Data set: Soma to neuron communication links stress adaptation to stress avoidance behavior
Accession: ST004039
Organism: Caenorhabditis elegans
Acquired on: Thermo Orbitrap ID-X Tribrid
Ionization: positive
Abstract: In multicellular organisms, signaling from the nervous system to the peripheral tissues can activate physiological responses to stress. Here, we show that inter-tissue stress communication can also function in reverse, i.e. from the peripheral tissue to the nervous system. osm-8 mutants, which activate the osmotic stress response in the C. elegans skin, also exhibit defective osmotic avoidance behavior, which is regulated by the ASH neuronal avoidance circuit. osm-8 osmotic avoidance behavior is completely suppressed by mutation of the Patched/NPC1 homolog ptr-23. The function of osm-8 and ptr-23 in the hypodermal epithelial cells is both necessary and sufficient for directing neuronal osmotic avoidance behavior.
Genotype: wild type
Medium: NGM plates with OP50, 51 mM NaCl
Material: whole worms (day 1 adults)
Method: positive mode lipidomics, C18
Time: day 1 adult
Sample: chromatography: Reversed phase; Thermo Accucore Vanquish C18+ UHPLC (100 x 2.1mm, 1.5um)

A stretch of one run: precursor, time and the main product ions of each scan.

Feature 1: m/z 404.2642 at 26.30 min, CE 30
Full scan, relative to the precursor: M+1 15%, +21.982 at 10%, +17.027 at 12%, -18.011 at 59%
Ion m/z	Relative intensity (%)
80.035	56
88.112	100
101.097	49
394.034	51

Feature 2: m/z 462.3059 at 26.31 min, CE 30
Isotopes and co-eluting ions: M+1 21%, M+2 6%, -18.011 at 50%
Ion m/z	Relative intensity (%)
54.028	70
88.112	98
102.128	100
107.069	75

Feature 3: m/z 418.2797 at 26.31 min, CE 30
Ion m/z	Relative intensity (%)
58.911	41
64.046	34
78.043	38
88.112	100
105.917	34

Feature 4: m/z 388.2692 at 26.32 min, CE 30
Ion m/z	Relative intensity (%)
61.096	29
77.542	30
88.112	100
94.213	27
151.368	33
214.364	25

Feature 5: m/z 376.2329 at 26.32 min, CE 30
Ion m/z	Relative intensity (%)
88.112	100
96.979	48
116.122	50
137.822	52

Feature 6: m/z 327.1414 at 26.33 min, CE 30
Ion m/z	Relative intensity (%)
64.564	84
69.528	94
73.668	95
88.067	89
318.559	100

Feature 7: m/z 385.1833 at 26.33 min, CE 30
Ion m/z	Relative intensity (%)
65.969	53
97.065	100
109.065	89
177.949	59
355.406	59

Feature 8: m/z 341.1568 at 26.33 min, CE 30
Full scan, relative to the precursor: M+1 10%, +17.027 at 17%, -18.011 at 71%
Ion m/z	Relative intensity (%)
50.505	73
54.263	75
54.552	75
60.254	79
63.697	74
65.260	77
69.137	84
92.789	75
111.728	74
118.987	76
139.871	86
324.461	77
341.156	100

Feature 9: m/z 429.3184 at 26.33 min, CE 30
Ion m/z	Relative intensity (%)
56.008	18
101.058	18
107.937	22
139.013	18
429.321	100

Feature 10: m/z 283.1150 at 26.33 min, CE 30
Ion m/z	Relative intensity (%)
76.955	16
104.992	100
118.972	31
283.116	20

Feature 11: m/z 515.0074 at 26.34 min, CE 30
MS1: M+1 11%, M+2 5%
Ion m/z	Relative intensity (%)
59.061	3
74.983	3
104.992	47
110.977	3
186.995	100
268.998	63
396.793	3

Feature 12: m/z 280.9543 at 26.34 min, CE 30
Ion m/z	Relative intensity (%)
104.992	100
109.546	5
167.296	6

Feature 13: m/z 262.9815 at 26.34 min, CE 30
Ion m/z	Relative intensity (%)
99.915	6
104.992	59
132.138	100
146.154	15

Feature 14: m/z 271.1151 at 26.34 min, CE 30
Ion m/z	Relative intensity (%)
69.998	12
104.992	100
107.966	52
140.105	16
154.120	23

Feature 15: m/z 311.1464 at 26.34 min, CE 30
Ion m/z	Relative intensity (%)
54.457	82
62.123	100
63.007	83
76.146	81
77.566	84
81.847	82
86.039	79
88.607	86
136.658	81
180.370	91

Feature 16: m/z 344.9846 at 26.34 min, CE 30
Ion m/z	Relative intensity (%)
66.170	10
66.481	10
80.136	11
88.112	27
99.655	10
104.992	100
262.981	40

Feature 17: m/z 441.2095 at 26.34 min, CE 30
Ion m/z	Relative intensity (%)
56.130	80
75.971	86
111.613	100
167.024	88
366.845	91

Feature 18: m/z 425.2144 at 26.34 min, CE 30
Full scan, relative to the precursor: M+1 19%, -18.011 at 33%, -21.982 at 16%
Ion m/z	Relative intensity (%)
107.439	86
123.042	100
124.352	93
188.453	95
204.264	92

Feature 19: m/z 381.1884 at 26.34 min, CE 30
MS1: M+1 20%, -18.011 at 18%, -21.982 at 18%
Ion m/z	Relative intensity (%)
53.739	75
59.745	66
114.666	67
116.424	64
121.073	75
161.493	67
331.244	72
381.183	100

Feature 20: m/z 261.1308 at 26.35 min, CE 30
Ion m/z	Relative intensity (%)
74.405	39
93.415	31
161.603	34
207.278	34
261.131	100

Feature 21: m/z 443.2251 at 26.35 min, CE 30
Ion m/z	Relative intensity (%)
51.239	100
64.114	89
67.926	88
71.267	91
305.706	92

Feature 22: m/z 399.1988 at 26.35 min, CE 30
Ion m/z	Relative intensity (%)
74.624	83
84.320	84
116.767	88
123.294	100
204.574	91
211.902	90

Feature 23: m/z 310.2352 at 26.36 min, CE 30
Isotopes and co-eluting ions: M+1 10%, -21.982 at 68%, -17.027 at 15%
Ion m/z	Relative intensity (%)
53.920	40
58.361	34
61.066	37
61.225	36
310.232	100

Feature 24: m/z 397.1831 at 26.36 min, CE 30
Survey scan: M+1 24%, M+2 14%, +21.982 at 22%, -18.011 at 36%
Ion m/z	Relative intensity (%)
69.100	79
78.872	89
137.059	100
266.042	78
291.198	74

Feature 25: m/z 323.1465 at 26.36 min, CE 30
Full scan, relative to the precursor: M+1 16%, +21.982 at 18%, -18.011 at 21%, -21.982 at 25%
Ion m/z	Relative intensity (%)
154.554	37
323.146	100

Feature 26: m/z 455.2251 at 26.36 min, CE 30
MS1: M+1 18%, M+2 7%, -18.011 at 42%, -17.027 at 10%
Ion m/z	Relative intensity (%)
133.999	79
159.691	85
275.855	100
395.570	85

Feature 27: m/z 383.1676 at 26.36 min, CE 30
Ion m/z	Relative intensity (%)
242.305	100
349.015	80

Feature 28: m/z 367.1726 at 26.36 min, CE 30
Ion m/z	Relative intensity (%)
104.992	100
120.966	38
120.987	52
168.998	20
203.028	25
224.777	21

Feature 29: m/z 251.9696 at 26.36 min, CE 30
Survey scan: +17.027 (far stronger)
Ion m/z	Relative intensity (%)
50.660	88
61.922	89
83.542	100
96.818	83
97.860	89
131.720	88

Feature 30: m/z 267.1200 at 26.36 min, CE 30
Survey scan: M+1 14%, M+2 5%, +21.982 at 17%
Ion m/z	Relative intensity (%)
52.086	38
59.583	29
61.096	28
83.363	30
92.805	33
108.760	32
267.121	100

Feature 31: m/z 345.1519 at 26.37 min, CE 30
Ion m/z	Relative intensity (%)
50.267	8
50.520	8
79.665	8
88.112	12
104.992	100
106.827	8
107.411	9
262.983	53

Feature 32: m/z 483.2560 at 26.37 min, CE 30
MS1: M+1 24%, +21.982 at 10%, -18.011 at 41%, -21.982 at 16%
Ion m/z	Relative intensity (%)
54.043	80
101.896	82
123.043	88
133.086	100
138.123	89
172.977	90
421.909	83

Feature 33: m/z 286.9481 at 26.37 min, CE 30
Ion m/z	Relative intensity (%)
55.104	21
68.596	19
68.819	27
73.700	22
98.143	22
104.992	100
146.912	36

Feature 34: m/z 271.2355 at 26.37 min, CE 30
Ion m/z	Relative intensity (%)
70.877	6
104.992	100
106.997	20
107.967	53
115.075	10
126.057	6
132.874	9
140.104	9
186.996	9
226.741	7

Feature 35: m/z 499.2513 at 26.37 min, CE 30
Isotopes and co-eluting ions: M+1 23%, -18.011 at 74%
Ion m/z	Relative intensity (%)
93.067	88
206.960	94
252.116	80
408.267	94
424.258	100

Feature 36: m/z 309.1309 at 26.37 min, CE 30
Ion m/z	Relative intensity (%)
92.079	36
101.428	30
134.545	27
265.657	33
309.131	100

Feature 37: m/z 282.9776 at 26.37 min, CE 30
Ion m/z	Relative intensity (%)
104.992	100
118.971	27
123.080	8

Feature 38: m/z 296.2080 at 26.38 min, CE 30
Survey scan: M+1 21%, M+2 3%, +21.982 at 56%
Ion m/z	Relative intensity (%)
128.954	7
159.118	6
211.155	26
296.208	100

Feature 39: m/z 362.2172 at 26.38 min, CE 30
Ion m/z	Relative intensity (%)
57.820	4
104.992	100
111.729	4
156.170	5
167.768	5
280.955	9

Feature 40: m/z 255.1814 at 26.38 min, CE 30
Ion m/z	Relative intensity (%)
104.992	42
129.153	20
170.129	49
255.182	100

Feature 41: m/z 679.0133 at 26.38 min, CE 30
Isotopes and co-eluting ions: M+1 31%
Ion m/z	Relative intensity (%)
78.597	33
186.995	69
268.999	100
351.069	38

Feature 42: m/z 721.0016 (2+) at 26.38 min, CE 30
Ion m/z	Relative intensity (%)
228.984	100
229.011	8
392.990	30
423.682	5
483.471	5
793.389	5

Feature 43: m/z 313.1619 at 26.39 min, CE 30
Ion m/z	Relative intensity (%)
58.945	17
59.060	32
62.981	100
144.985	35
149.018	21
181.084	53
202.933	22
313.163	25

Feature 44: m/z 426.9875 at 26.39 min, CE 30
Ion m/z	Relative intensity (%)
104.992	41
125.062	26
173.093	26
262.982	100

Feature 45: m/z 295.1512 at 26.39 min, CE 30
Ion m/z	Relative intensity (%)
54.059	52
120.977	53
295.151	100

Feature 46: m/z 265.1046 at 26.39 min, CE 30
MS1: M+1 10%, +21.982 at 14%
Ion m/z	Relative intensity (%)
205.983	45
265.104	100

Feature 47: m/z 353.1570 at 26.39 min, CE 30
Ion m/z	Relative intensity (%)
55.047	22
58.998	21
104.992	100
111.846	18
186.996	56
188.998	24
214.817	21
323.161	20
353.153	30

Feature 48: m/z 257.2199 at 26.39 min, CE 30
Ion m/z	Relative intensity (%)
84.082	39
140.105	99
175.035	100

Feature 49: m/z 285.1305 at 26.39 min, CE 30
Ion m/z	Relative intensity (%)
64.983	15
75.969	16
104.992	41
120.966	27
120.987	100
186.086	16
188.194	14

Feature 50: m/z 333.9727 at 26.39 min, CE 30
Ion m/z	Relative intensity (%)
104.992	100
113.059	67
185.995	74
291.788	82
298.010	71

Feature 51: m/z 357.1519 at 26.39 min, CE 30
Ion m/z	Relative intensity (%)
55.010	47
59.060	100
66.432	58
74.797	59
144.447	60
163.489	51
209.078	58

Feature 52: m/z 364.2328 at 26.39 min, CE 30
Ion m/z	Relative intensity (%)
59.060	5
99.025	6
104.992	100
128.161	5
207.764	7
364.237	7

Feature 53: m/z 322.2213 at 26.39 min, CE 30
Ion m/z	Relative intensity (%)
89.119	32
139.514	27
174.783	30
322.222	100

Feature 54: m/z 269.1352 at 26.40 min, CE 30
Ion m/z	Relative intensity (%)
62.982	2
104.992	100
186.995	15

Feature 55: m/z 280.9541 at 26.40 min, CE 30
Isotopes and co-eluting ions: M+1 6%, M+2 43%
Ion m/z	Relative intensity (%)
104.992	100
105.698	12
170.752	13
242.004	11

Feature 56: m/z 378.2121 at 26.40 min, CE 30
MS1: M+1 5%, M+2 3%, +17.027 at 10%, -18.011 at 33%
Ion m/z	Relative intensity (%)
98.653	29
128.954	100
139.905	33
166.443	29

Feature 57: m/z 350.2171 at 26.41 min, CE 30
Ion m/z	Relative intensity (%)
104.992	100
165.118	4
181.782	4
186.995	97
228.850	4

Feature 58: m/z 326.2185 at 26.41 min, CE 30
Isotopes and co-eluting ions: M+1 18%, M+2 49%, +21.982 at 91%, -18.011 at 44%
Ion m/z	Relative intensity (%)
58.074	31
88.112	33
176.888	27
198.233	28
221.010	29
235.964	30
326.219	100

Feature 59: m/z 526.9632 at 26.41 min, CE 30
Ion m/z	Relative intensity (%)
89.060	100
104.992	79
105.076	35
133.086	77
186.996	73
280.956	43
327.202	40

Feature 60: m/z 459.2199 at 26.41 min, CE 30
Ion m/z	Relative intensity (%)
59.060	100
65.164	36
80.741	42
110.482	36
123.435	38
128.954	48
133.432	34
166.270	37

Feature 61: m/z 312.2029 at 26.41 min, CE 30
Ion m/z	Relative intensity (%)
61.886	31
62.982	100
78.064	34
97.947	31
312.201	64

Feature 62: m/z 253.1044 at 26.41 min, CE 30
Ion m/z	Relative intensity (%)
105.175	84
106.003	87
203.602	93
253.106	100

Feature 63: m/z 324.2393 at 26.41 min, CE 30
Ion m/z	Relative intensity (%)
89.012	38
155.118	72
324.240	100

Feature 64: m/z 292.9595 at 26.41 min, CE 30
Ion m/z	Relative intensity (%)
87.967	8
112.059	7
128.953	100

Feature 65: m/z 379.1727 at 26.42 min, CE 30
Ion m/z	Relative intensity (%)
89.890	75
132.987	100
295.323	93
331.374	88

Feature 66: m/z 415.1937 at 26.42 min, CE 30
Ion m/z	Relative intensity (%)
59.060	62
66.006	36
88.112	44
119.086	100
232.279	33
409.718	34

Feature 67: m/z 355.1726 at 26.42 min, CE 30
Ion m/z	Relative intensity (%)
119.890	58
136.893	58
183.105	50
191.029	100
268.012	50
301.705	57
338.058	61
355.169	69

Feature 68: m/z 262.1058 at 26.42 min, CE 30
Ion m/z	Relative intensity (%)
51.252	69
89.969	72
99.378	78
104.993	100
252.038	72

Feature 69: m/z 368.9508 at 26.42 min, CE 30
Ion m/z	Relative intensity (%)
52.046	71
117.582	81
198.826	95
198.849	100
307.571	76
323.496	82

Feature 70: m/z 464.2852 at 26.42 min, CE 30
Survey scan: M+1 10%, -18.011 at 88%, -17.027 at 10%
Ion m/z	Relative intensity (%)
53.535	73
74.096	100
88.112	89
91.128	70
141.645	88
244.664	70

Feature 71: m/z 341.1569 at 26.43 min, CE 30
Ion m/z	Relative intensity (%)
124.872	45
164.919	71
341.155	100

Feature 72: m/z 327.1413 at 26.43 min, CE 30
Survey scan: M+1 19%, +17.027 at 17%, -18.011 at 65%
Ion m/z	Relative intensity (%)
50.906	75
54.208	74
66.971	84
117.299	76
153.294	83
237.108	100

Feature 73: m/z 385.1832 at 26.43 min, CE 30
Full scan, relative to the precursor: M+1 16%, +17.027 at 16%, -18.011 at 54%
Ion m/z	Relative intensity (%)
59.060	100
97.065	55
109.064	85
123.041	55

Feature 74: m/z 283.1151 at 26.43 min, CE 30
Ion m/z	Relative intensity (%)
54.857	20
104.992	100
134.781	20
136.568	20
138.307	22
152.261	25
157.942	23
283.113	38

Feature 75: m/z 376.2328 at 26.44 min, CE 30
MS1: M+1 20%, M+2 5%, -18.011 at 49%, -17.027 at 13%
Ion m/z	Relative intensity (%)
59.060	81
88.112	100
97.064	55
124.922	42
167.870	42
312.703	43

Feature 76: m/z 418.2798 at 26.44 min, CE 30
Ion m/z	Relative intensity (%)
59.060	65
68.728	24
72.535	26
74.096	32
82.768	26
88.112	100
190.599	32

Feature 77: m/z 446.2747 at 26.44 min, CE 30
Ion m/z	Relative intensity (%)
62.034	35
70.068	31
86.852	29
88.112	100
88.855	29
104.792	27
105.700	40
166.317	32
179.472	30

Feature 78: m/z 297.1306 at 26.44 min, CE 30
Ion m/z	Relative intensity (%)
70.427	89
297.129	100

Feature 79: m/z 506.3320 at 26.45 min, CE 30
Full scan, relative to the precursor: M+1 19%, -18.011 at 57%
Ion m/z	Relative intensity (%)
57.216	25
60.557	28
88.112	100
92.146	34
98.463	28
115.253	33
136.534	28
464.715	29

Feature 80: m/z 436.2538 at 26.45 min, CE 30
Ion m/z	Relative intensity (%)
149.023	100
154.087	48
188.774	56
344.723	57
391.066	61

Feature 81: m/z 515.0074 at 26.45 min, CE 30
Ion m/z	Relative intensity (%)
59.060	53
87.905	49
186.996	100
268.996	58

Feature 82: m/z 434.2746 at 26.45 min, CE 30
Ion m/z	Relative intensity (%)
57.309	30
81.524	35
88.112	100
217.554	29

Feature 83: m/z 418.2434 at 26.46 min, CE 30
Ion m/z	Relative intensity (%)
59.060	47
74.096	30
88.112	100
122.133	27
128.954	30
326.174	29
408.367	29

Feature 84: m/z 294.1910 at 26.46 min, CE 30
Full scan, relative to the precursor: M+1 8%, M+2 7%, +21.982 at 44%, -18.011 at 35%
Ion m/z	Relative intensity (%)
55.187	96
123.328	100
126.500	82

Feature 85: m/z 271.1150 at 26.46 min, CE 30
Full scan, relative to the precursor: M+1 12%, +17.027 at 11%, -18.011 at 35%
Ion m/z	Relative intensity (%)
104.992	77
128.954	82
197.079	100
271.115	75

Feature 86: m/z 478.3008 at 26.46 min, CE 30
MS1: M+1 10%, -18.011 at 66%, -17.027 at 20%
Ion m/z	Relative intensity (%)
88.112	100
96.137	35
108.813	34
152.396	40
215.420	44
364.304	41
415.136	36

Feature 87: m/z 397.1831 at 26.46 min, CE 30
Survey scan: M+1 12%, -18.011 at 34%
Ion m/z	Relative intensity (%)
83.823	92
87.339	88
88.255	86
89.285	78
115.599	100

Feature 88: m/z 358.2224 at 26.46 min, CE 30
Ion m/z	Relative intensity (%)
59.060	70
82.936	55
88.112	100
116.073	67
117.881	64
169.022	66
263.158	50
263.872	61
273.720	54

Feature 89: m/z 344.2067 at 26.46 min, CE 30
Ion m/z	Relative intensity (%)
70.440	22
82.204	19
88.112	100
109.355	18
112.740	22
114.256	23
164.921	28

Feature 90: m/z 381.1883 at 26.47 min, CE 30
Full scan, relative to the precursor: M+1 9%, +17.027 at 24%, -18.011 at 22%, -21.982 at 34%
Ion m/z	Relative intensity (%)
59.060	64
128.953	79
152.126	70
209.079	85
378.678	72
381.187	100

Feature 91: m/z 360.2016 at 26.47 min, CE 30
Ion m/z	Relative intensity (%)
52.255	39
53.737	49
59.060	47
73.658	42
75.664	42
88.112	100
147.303	49
150.332	40
